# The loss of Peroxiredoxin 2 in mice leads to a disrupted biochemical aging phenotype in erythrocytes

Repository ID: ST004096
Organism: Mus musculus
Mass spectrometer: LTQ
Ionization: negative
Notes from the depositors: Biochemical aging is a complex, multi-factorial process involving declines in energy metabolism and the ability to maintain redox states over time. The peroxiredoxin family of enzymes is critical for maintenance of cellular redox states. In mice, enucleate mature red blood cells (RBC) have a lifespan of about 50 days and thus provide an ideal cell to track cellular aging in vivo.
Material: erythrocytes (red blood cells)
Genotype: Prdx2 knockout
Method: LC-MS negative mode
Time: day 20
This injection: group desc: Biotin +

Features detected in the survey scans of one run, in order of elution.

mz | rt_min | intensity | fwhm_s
507.0 | 5.09 | 1.4e3 | 5
266.4 | 5.10 | 1.3e4 | 3
372.2 | 5.10 | 4.1e3 | 2
859.6 | 5.10 | 4.1e3 | 1
156.4 | 5.10 | 3.3e3 | 3
424.7 | 5.10 | 3.0e3 | 6
854.4 | 5.10 | 2.1e3 | 2
582.4 | 5.10 | 1.6e3 | 4
494.5 | 5.10 | 1.6e3 | 6
599.5 | 5.10 | 1.4e3 | 4
265.3 | 5.10 | 7.8e3 | 2
218.1 | 5.10 | 3.7e3 | 5
438.7 | 5.10 | 2.3e3 | 3
391.1 | 5.10 | 2.1e3 | 3
750.1 | 5.10 | 1.8e3 | 4
868.2 | 5.10 | 1.4e3 | 2
206.3 | 5.11 | 1.0e4 | 2
315.4 | 5.11 | 9.2e3 | 2
861.1 | 5.11 | 4.0e3 | 5
398.5 | 5.11 | 3.2e3 | 2
418.0 | 5.11 | 3.2e3 | 2
246.1 | 5.11 | 3.1e3 | 5
458.4 | 5.11 | 1.9e3 | 4
471.5 | 5.11 | 1.5e3 | 6
344.2 | 5.12 | 9.2e3 | 2
374.5 | 5.12 | 5.7e3 | 2
728.2 | 5.12 | 4.3e3 | 2
412.5 | 5.12 | 4.2e3 | 1
349.0 | 5.12 | 3.5e3 | 4
930.2 | 5.12 | 3.5e3 | 5
465.1 | 5.12 | 1.9e3 | 3
592.4 | 5.12 | 1.9e3 | 3
437.2 | 5.12 | 1.7e3 | 5
564.4 | 5.12 | 1.6e3 | 2
479.2 | 5.12 | 1.5e3 | 3
336.4 | 5.12 | 6.2e3 | 3
304.2 | 5.12 | 2.4e3 | 6
289.0 | 5.12 | 2.2e3 | 5
442.7 | 5.12 | 2.0e3 | 5
514.7 | 5.12 | 1.6e3 | 5
